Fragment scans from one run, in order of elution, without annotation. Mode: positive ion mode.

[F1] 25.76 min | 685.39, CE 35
227.13 : 21
289.20 : 30
298.25 : 53
369.31 : 24
379.12 : 17
397.33 : 39
440.23 : 58
450.22 : 30
459.39 : 73
468.29 : 41
494.26 : 17
511.29 : 16
521.28 : 29
539.33 : 100
557.41 : 20
570.86 : 16
666.28 : 20
667.35 : 77

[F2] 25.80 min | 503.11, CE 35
221.06 : 4
258.09 : 9
276.20 : 7
281.04 : 100
298.24 : 6
341.02 : 10
389.14 : 6
415.11 : 26
482.99 : 5
484.41 : 11
485.11 : 17
493.99 : 6

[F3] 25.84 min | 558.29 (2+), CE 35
217.14 : 10
235.03 : 7
263.05 : 37
289.28 : 7
334.16 : 26
385.15 : 8
391.80 : 73
413.08 : 7
427.31 : 44
539.75 : 18
540.53 : 18
549.41 : 55
685.46 : 50
782.48 : 100
783.58 : 13
827.44 : 8
853.60 : 59
854.72 : 7

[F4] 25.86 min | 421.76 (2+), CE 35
327.75 : 8
403.34 : 12
412.85 : 100
472.35 : 11
672.47 : 10

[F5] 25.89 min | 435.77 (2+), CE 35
322.90 : 11
399.06 : 5
416.92 : 27
418.03 : 17
426.91 : 16
427.53 : 7
472.46 : 6
672.56 : 17
743.55 : 100
744.69 : 28

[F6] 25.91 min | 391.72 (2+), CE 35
129.17 : 14
147.11 : 10
297.05 : 10
324.29 : 11
343.22 : 72
343.97 : 34
347.10 : 14
350.94 : 15
354.80 : 16
356.04 : 11
362.06 : 11
371.08 : 14
372.95 : 90
373.86 : 67
636.28 : 31
654.42 : 15
685.50 : 100
686.64 : 30

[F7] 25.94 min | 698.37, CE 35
552.47 : 10
570.44 : 100
668.48 : 5
680.44 : 12

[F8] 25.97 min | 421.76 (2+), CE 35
327.72 : 5
385.21 : 5
402.95 : 10
403.89 : 6
412.87 : 100
472.40 : 12
672.55 : 11

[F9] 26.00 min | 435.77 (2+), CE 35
320.87 : 6
322.80 : 11
341.01 : 5
399.18 : 6
416.87 : 27
418.01 : 20
426.12 : 5
427.02 : 26
472.48 : 6
672.65 : 16
743.50 : 100
744.59 : 34

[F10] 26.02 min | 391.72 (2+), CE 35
147.03 : 8
289.09 : 10
343.24 : 100
343.95 : 10
346.05 : 8
347.14 : 10
351.04 : 15
356.09 : 8
372.90 : 76
373.87 : 53
494.21 : 9
565.41 : 14
588.48 : 12
636.53 : 30
637.50 : 15
654.50 : 11
685.44 : 63
686.57 : 19

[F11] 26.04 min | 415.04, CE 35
326.97 : 100
344.86 : 9
384.98 : 7
396.97 : 16
399.12 : 6

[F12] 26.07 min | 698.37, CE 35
552.41 : 10
569.88 : 10
570.51 : 100
668.35 : 5
679.60 : 4
680.49 : 10

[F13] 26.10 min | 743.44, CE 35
254.21 : 6
255.18 : 27
272.15 : 12
320.21 : 19
337.03 : 16
385.26 : 7
409.36 : 4
436.21 : 18
454.26 : 12
472.38 : 8
571.53 : 6
664.52 : 5
681.60 : 5
699.59 : 55
713.62 : 12
724.82 : 5
725.53 : 100
726.50 : 14

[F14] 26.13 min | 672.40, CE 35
212.14 : 5
255.20 : 33
270.04 : 11
272.16 : 13
288.15 : 5
368.33 : 4
383.15 : 5
385.40 : 8
472.36 : 6
593.48 : 7
610.46 : 6
611.54 : 4
628.50 : 100
637.41 : 9
642.45 : 7
653.86 : 9
654.56 : 30
655.50 : 13

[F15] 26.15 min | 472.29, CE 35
140.13 : 5
158.14 : 8
175.08 : 15
212.09 : 10
255.06 : 100
272.14 : 35
280.20 : 5
437.23 : 4
442.37 : 20
453.65 : 6
454.32 : 19
455.19 : 8

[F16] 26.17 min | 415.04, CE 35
327.07 : 100
344.88 : 7
384.80 : 5
396.40 : 6
397.18 : 14

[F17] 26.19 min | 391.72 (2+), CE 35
128.99 : 8
147.10 : 7
297.12 : 7
333.00 : 7
343.39 : 100
347.26 : 9
350.00 : 7
350.85 : 9
355.01 : 8
372.93 : 67
374.06 : 38
381.98 : 9
565.57 : 10
588.34 : 11
636.43 : 17
654.50 : 7
685.51 : 42
686.50 : 26

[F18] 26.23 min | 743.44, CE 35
255.14 : 25
272.09 : 15
320.12 : 21
337.17 : 16
341.19 : 5
368.28 : 7
436.21 : 21
454.24 : 15
472.40 : 10
571.57 : 6
664.64 : 5
681.48 : 6
699.49 : 62
708.57 : 6
713.59 : 11
724.89 : 10
725.58 : 100
726.53 : 15

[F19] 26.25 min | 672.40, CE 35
255.14 : 39
270.09 : 7
272.25 : 13
368.36 : 4
383.06 : 4
385.32 : 5
472.37 : 5
593.40 : 7
610.40 : 5
628.48 : 100
637.50 : 8
642.66 : 6
654.42 : 40
655.51 : 16

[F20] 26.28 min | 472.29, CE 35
140.09 : 7
158.14 : 8
175.10 : 20
212.18 : 18
254.61 : 20
255.24 : 100
272.16 : 46
280.23 : 7
437.30 : 5
442.34 : 17
453.61 : 4
454.33 : 30
455.37 : 8

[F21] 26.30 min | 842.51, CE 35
255.15 : 9
272.27 : 16
385.40 : 7
399.31 : 7
436.25 : 43
454.25 : 20
472.35 : 12
508.46 : 7
535.21 : 26
553.36 : 21
571.51 : 14
780.41 : 8
798.04 : 8
798.65 : 64
806.47 : 12
812.56 : 17
824.63 : 100
825.66 : 17

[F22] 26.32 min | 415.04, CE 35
326.92 : 100
344.70 : 13
396.32 : 4
397.06 : 17

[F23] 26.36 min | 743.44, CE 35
254.22 : 5
255.17 : 25
272.14 : 16
320.15 : 20
337.04 : 17
355.19 : 5
368.29 : 5
385.20 : 5
436.25 : 15
454.25 : 13
472.35 : 6
571.42 : 5
664.42 : 7
699.62 : 47
707.57 : 6
713.51 : 10
725.53 : 100
726.54 : 14

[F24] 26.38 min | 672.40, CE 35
212.26 : 4
254.48 : 5
255.17 : 34
270.23 : 7
272.20 : 12
385.41 : 5
472.27 : 7
571.54 : 4
593.37 : 7
628.49 : 100
637.42 : 10
642.54 : 6
654.43 : 33
655.46 : 17

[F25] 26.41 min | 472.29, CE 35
140.02 : 7
157.98 : 8
175.15 : 20
212.22 : 13
255.05 : 100
272.19 : 38
280.16 : 6
442.32 : 20
453.63 : 6
454.30 : 20
455.31 : 10

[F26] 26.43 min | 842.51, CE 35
254.13 : 9
255.16 : 9
272.19 : 13
353.21 : 8
385.28 : 7
421.47 : 9
436.21 : 50
454.27 : 19
472.37 : 8
535.36 : 30
553.39 : 16
571.56 : 14
672.54 : 8
780.47 : 11
798.66 : 78
812.55 : 24
824.58 : 100
825.55 : 23

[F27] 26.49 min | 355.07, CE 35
266.99 : 100
284.94 : 15
336.95 : 6

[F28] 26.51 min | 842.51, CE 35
255.31 : 10
272.22 : 13
282.17 : 6
323.04 : 5
337.20 : 6
353.00 : 10
436.09 : 32
454.31 : 12
472.31 : 6
535.28 : 22
553.42 : 19
571.54 : 15
672.64 : 6
780.52 : 5
798.51 : 63
812.47 : 18
824.56 : 100
825.68 : 17

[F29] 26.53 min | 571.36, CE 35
175.15 : 5
212.12 : 11
255.11 : 60
272.13 : 17
354.29 : 10
368.18 : 14
385.30 : 6
454.37 : 7
535.45 : 8
541.51 : 18
553.33 : 100
554.35 : 23
561.71 : 21
562.76 : 5

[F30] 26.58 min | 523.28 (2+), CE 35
238.21 : 5
270.05 : 5
379.77 : 19
409.03 : 7
414.36 : 100
423.40 : 36
464.30 : 6
476.95 : 5
504.15 : 6
504.94 : 28
505.59 : 33
513.83 : 10
514.59 : 19
590.57 : 11
632.72 : 5
758.50 : 23
759.67 : 5
845.56 : 16

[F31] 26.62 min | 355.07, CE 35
267.02 : 100
284.88 : 14
337.01 : 5
339.07 : 4

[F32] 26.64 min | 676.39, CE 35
258.17 : 43
270.11 : 35
276.15 : 36
288.03 : 26
356.08 : 15
371.16 : 18
373.28 : 13
389.33 : 37
399.19 : 15
401.19 : 25
485.23 : 15
494.23 : 21
502.38 : 54
512.34 : 44
530.41 : 29
628.53 : 13
640.17 : 14
658.35 : 100

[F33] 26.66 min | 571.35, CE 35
175.18 : 7
212.30 : 16
255.16 : 65
271.63 : 5
272.26 : 21
351.26 : 6
354.31 : 10
368.31 : 14
385.38 : 6
454.35 : 6
535.47 : 6
536.48 : 7
541.47 : 23
552.78 : 24
553.43 : 100
554.47 : 30
561.71 : 14
562.66 : 6

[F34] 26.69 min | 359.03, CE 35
187.13 : 14
254.25 : 5
268.98 : 8
270.02 : 13
271.00 : 5
313.04 : 4
315.27 : 5
327.07 : 5
331.24 : 5
341.00 : 100
342.08 : 6
358.94 : 5

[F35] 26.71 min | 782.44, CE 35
324.10 : 32
367.15 : 6
395.25 : 54
459.38 : 14
466.29 : 34
494.41 : 61
537.42 : 21
565.38 : 79
588.51 : 9
608.62 : 16
618.18 : 7
636.37 : 83
654.49 : 92
685.54 : 15
689.30 : 9
746.18 : 7
763.90 : 20
764.54 : 100

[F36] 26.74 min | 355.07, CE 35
267.02 : 100
284.86 : 14
336.87 : 7

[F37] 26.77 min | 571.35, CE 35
175.10 : 8
212.21 : 16
254.32 : 6
255.22 : 69
272.31 : 20
354.28 : 7
368.35 : 19
385.48 : 7
439.09 : 6
524.88 : 5
535.22 : 5
536.26 : 6
541.38 : 17
552.70 : 23
553.45 : 100
554.48 : 30
561.64 : 19
562.43 : 8

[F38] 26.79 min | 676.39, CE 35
240.13 : 25
258.25 : 58
269.95 : 67
276.18 : 66
287.94 : 30
356.06 : 22
373.33 : 22
389.35 : 84
399.10 : 32
401.27 : 40
417.13 : 23
484.35 : 31
494.18 : 36
502.31 : 65
512.24 : 43
530.44 : 30
657.67 : 32
658.60 : 100

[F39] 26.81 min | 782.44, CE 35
324.29 : 29
395.25 : 30
459.22 : 10
466.36 : 37
494.40 : 55
537.25 : 26
547.24 : 6
565.37 : 70
570.36 : 8
588.38 : 6
608.44 : 21
618.37 : 8
636.38 : 75
654.48 : 100
685.52 : 13
745.97 : 7
763.79 : 11
764.63 : 97

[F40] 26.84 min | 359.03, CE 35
187.14 : 15
254.20 : 5
267.96 : 6
269.04 : 11
270.04 : 16
270.93 : 5
288.02 : 8
313.10 : 5
315.06 : 5
323.00 : 5
327.01 : 6
331.08 : 6
340.47 : 16
341.15 : 100
342.29 : 5
358.87 : 4

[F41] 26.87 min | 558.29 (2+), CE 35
217.15 : 8
235.02 : 8
263.14 : 34
334.15 : 24
391.85 : 68
392.56 : 8
413.14 : 6
427.36 : 41
431.40 : 7
539.40 : 10
540.57 : 34
548.70 : 9
549.45 : 53
685.50 : 44
782.51 : 100
783.57 : 15
853.53 : 45
854.67 : 6

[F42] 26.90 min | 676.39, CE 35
240.18 : 21
258.17 : 60
270.12 : 40
276.25 : 46
288.04 : 22
372.32 : 24
389.32 : 59
399.29 : 22
401.20 : 35
494.35 : 36
502.42 : 64
512.33 : 56
530.40 : 31
628.43 : 29
631.41 : 22
640.16 : 22
657.66 : 52
658.43 : 100

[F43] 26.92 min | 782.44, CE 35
324.11 : 21
395.17 : 24
459.49 : 9
466.21 : 34
494.31 : 59
537.35 : 18
539.44 : 8
547.41 : 7
565.42 : 52
570.50 : 6
588.45 : 12
608.43 : 16
618.43 : 7
635.94 : 7
636.54 : 69
654.43 : 86
685.53 : 12
764.49 : 100

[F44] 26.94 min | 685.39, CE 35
227.19 : 13
289.37 : 25
298.08 : 48
351.22 : 14
369.26 : 27
379.26 : 13
397.26 : 32
440.24 : 51
450.37 : 17
459.26 : 75
468.35 : 56
511.22 : 27
521.30 : 14
539.39 : 100
557.48 : 20
649.52 : 20
666.95 : 47
667.55 : 39

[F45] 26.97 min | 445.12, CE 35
340.28 : 4
341.21 : 27
350.93 : 5
358.66 : 5
409.07 : 10
414.19 : 5
422.15 : 5
422.87 : 11
426.33 : 9
427.11 : 51
428.62 : 34
429.23 : 100
434.54 : 5
435.33 : 7
435.96 : 6

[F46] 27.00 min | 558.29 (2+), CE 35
217.20 : 9
263.13 : 42
289.28 : 8
334.05 : 21
385.31 : 8
391.71 : 67
392.36 : 8
427.29 : 46
431.26 : 9
539.47 : 14
540.32 : 24
541.18 : 9
549.42 : 52
685.36 : 51
782.50 : 100
783.61 : 15
853.55 : 52
854.44 : 8

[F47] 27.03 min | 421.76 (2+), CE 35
327.66 : 6
403.05 : 12
403.98 : 6
412.84 : 100
472.29 : 10
672.52 : 9

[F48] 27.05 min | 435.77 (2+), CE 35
322.81 : 10
399.07 : 7
413.15 : 5
417.06 : 23
418.02 : 14
426.79 : 19
672.57 : 15
673.57 : 5
743.53 : 100
744.59 : 30

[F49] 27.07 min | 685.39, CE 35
227.12 : 38
289.19 : 25
298.14 : 68
351.12 : 20
369.29 : 40
388.24 : 19
397.31 : 29
440.39 : 82
450.28 : 48
459.46 : 80
468.27 : 70
494.42 : 18
511.25 : 33
521.26 : 22
539.33 : 100
557.49 : 22
666.68 : 30
667.52 : 71

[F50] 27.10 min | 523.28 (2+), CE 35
238.20 : 5
270.28 : 6
379.68 : 21
405.87 : 7
409.01 : 6
414.39 : 100
423.40 : 31
476.86 : 4
487.18 : 5
504.68 : 17
505.43 : 38
514.30 : 12
590.52 : 7
618.97 : 6
632.72 : 7
740.22 : 5
758.51 : 23
845.59 : 15

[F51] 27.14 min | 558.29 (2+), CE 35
217.10 : 11
263.12 : 37
289.15 : 8
334.00 : 23
385.24 : 8
391.94 : 91
427.23 : 43
427.85 : 7
539.76 : 19
540.53 : 17
549.34 : 60
550.03 : 9
685.47 : 42
686.53 : 6
782.52 : 100
783.68 : 8
853.53 : 50
854.61 : 7

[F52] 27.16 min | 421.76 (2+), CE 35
327.81 : 7
385.25 : 4
403.13 : 9
403.98 : 6
412.79 : 100
413.42 : 5
472.37 : 11
571.46 : 4
672.48 : 9

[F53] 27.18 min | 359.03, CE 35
187.17 : 13
254.28 : 7
269.06 : 7
270.01 : 13
271.09 : 5
288.16 : 5
341.02 : 100

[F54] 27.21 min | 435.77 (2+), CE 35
321.02 : 4
322.88 : 7
389.99 : 4
399.01 : 4
416.49 : 6
417.13 : 17
418.07 : 16
426.96 : 24
472.35 : 7
672.47 : 18
673.51 : 4
743.56 : 100
744.65 : 32

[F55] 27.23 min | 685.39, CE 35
227.19 : 27
289.19 : 36
298.14 : 98
369.31 : 55
379.09 : 20
397.12 : 41
440.20 : 88
450.14 : 30
459.38 : 90
468.30 : 70
511.20 : 29
521.42 : 35
539.38 : 100
557.36 : 33
649.45 : 27
666.19 : 27
666.97 : 62
667.63 : 40

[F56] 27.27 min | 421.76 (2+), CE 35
327.72 : 5
402.94 : 11
404.04 : 6
412.80 : 100
472.44 : 11
672.53 : 11

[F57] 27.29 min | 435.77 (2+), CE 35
320.98 : 5
322.92 : 9
399.21 : 5
416.97 : 27
417.97 : 16
426.18 : 5
427.12 : 19
472.40 : 4
672.56 : 20
673.63 : 5
743.52 : 100
744.51 : 31

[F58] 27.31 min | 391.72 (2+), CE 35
129.18 : 10
147.14 : 9
332.93 : 8
343.20 : 79
343.81 : 26
347.34 : 10
350.98 : 10
362.13 : 10
373.05 : 83
374.02 : 41
382.82 : 9
565.35 : 20
588.43 : 14
636.39 : 31
637.34 : 12
654.38 : 10
685.43 : 100
686.41 : 28

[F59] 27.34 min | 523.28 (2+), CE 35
238.20 : 7
270.08 : 6
379.87 : 24
405.89 : 13
409.11 : 6
414.28 : 100
423.32 : 43
428.96 : 6
486.99 : 7
504.55 : 13
505.36 : 48
514.30 : 11
515.07 : 6
590.40 : 20
619.04 : 5
675.33 : 7
758.48 : 29
845.62 : 14

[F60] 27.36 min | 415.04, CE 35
326.98 : 100
344.81 : 10
384.72 : 5
396.16 : 4
396.96 : 16

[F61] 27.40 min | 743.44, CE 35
254.06 : 6
255.14 : 27
272.32 : 13
320.30 : 19
337.16 : 16
368.27 : 6
385.48 : 6
436.12 : 16
454.16 : 13
472.40 : 11
571.60 : 5
664.55 : 5
681.53 : 6
699.62 : 55
707.40 : 6
713.47 : 9
725.48 : 100
726.58 : 16

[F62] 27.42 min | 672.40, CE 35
254.63 : 9
255.29 : 28
270.17 : 7
272.21 : 12
368.34 : 5
383.25 : 5
385.30 : 5
472.38 : 6
593.60 : 6
628.49 : 100
637.37 : 6
642.36 : 8
653.82 : 6
654.48 : 30
655.39 : 16

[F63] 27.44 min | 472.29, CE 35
140.12 : 7
158.08 : 8
175.06 : 18
212.06 : 13
254.25 : 9
255.11 : 100
272.18 : 34
280.25 : 4
436.18 : 4
442.27 : 17
453.67 : 4
454.30 : 22
455.27 : 9

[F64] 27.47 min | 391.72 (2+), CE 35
129.25 : 11
147.17 : 10
289.21 : 9
332.94 : 12
343.22 : 89
343.94 : 27
349.88 : 9
354.73 : 8
355.88 : 11
372.98 : 75
373.98 : 62
459.44 : 9
565.26 : 15
588.52 : 24
636.45 : 31
654.51 : 14
685.46 : 100
686.44 : 29

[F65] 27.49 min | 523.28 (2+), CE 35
238.07 : 7
376.31 : 5
379.84 : 19
406.15 : 5
414.39 : 100
423.40 : 30
429.15 : 6
505.09 : 56
506.05 : 6
513.64 : 8
514.55 : 16
567.98 : 7
590.54 : 17
618.90 : 6
675.58 : 6
758.45 : 24
759.53 : 5
845.58 : 11

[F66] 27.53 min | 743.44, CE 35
254.08 : 4
255.17 : 25
272.15 : 15
320.06 : 19
337.10 : 12
355.15 : 4
368.22 : 4
385.33 : 6
436.30 : 17
454.26 : 11
472.37 : 7
571.50 : 5
664.51 : 7
681.57 : 6
699.55 : 53
713.57 : 11
725.52 : 100
726.52 : 13

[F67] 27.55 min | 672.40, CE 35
212.13 : 5
255.07 : 36
270.15 : 6
272.19 : 12
288.17 : 5
385.24 : 4
472.35 : 6
593.23 : 7
610.56 : 5
619.55 : 5
628.51 : 100
637.33 : 8
642.54 : 8
654.45 : 32
655.46 : 16

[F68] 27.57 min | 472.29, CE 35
140.09 : 7
158.15 : 8
175.14 : 17
212.02 : 15
254.34 : 11
255.14 : 100
272.20 : 37
280.15 : 6
436.26 : 7
437.42 : 6
442.38 : 19
453.72 : 8
454.33 : 19
455.27 : 11

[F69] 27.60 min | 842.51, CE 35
253.95 : 7
255.00 : 11
272.26 : 13
282.04 : 7
306.11 : 8
365.12 : 8
436.13 : 45
454.26 : 18
472.27 : 14
482.13 : 7
535.31 : 26
553.43 : 21
571.45 : 11
780.57 : 14
798.68 : 69
812.60 : 21
824.55 : 100
825.63 : 16

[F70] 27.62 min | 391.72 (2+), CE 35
147.15 : 11
289.22 : 8
333.10 : 12
343.20 : 100
343.84 : 31
348.03 : 8
349.83 : 9
355.10 : 8
373.01 : 59
373.97 : 54
391.70 : 9
565.48 : 11
588.38 : 14
636.30 : 27
637.35 : 8
654.47 : 10
685.36 : 89
686.38 : 24

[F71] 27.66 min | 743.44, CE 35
254.09 : 6
255.17 : 25
272.14 : 15
320.16 : 19
337.10 : 16
385.36 : 6
436.18 : 15
454.29 : 13
472.30 : 10
571.45 : 6
664.51 : 6
681.51 : 6
699.52 : 55
707.48 : 5
708.50 : 5
713.61 : 10
725.48 : 100
726.50 : 13

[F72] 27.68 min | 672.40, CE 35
212.18 : 5
255.13 : 40
270.29 : 6
272.10 : 12
368.31 : 4
385.34 : 5
472.37 : 6
593.35 : 9
610.49 : 5
619.40 : 5
628.49 : 100
637.46 : 8
642.57 : 7
653.71 : 8
654.56 : 32
655.50 : 19

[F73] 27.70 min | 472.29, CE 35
140.02 : 5
158.16 : 8
175.15 : 18
212.15 : 14
255.09 : 100
272.23 : 35
280.18 : 5
436.24 : 5
442.32 : 17
454.24 : 23
455.32 : 8

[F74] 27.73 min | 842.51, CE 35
254.17 : 9
255.13 : 13
272.33 : 15
337.19 : 8
368.27 : 8
436.13 : 41
454.26 : 19
472.35 : 9
482.29 : 9
535.41 : 28
553.41 : 26
571.47 : 13
654.52 : 7
780.48 : 13
798.53 : 67
812.66 : 19
824.59 : 100
825.57 : 15

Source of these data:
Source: Homo sapiens
Mass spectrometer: Thermo LTQ XL
Material: sweat
Treatment: exercise on treadmill
Method: gel loaded with 2ug_Protein
Fraction: gel slice S
Run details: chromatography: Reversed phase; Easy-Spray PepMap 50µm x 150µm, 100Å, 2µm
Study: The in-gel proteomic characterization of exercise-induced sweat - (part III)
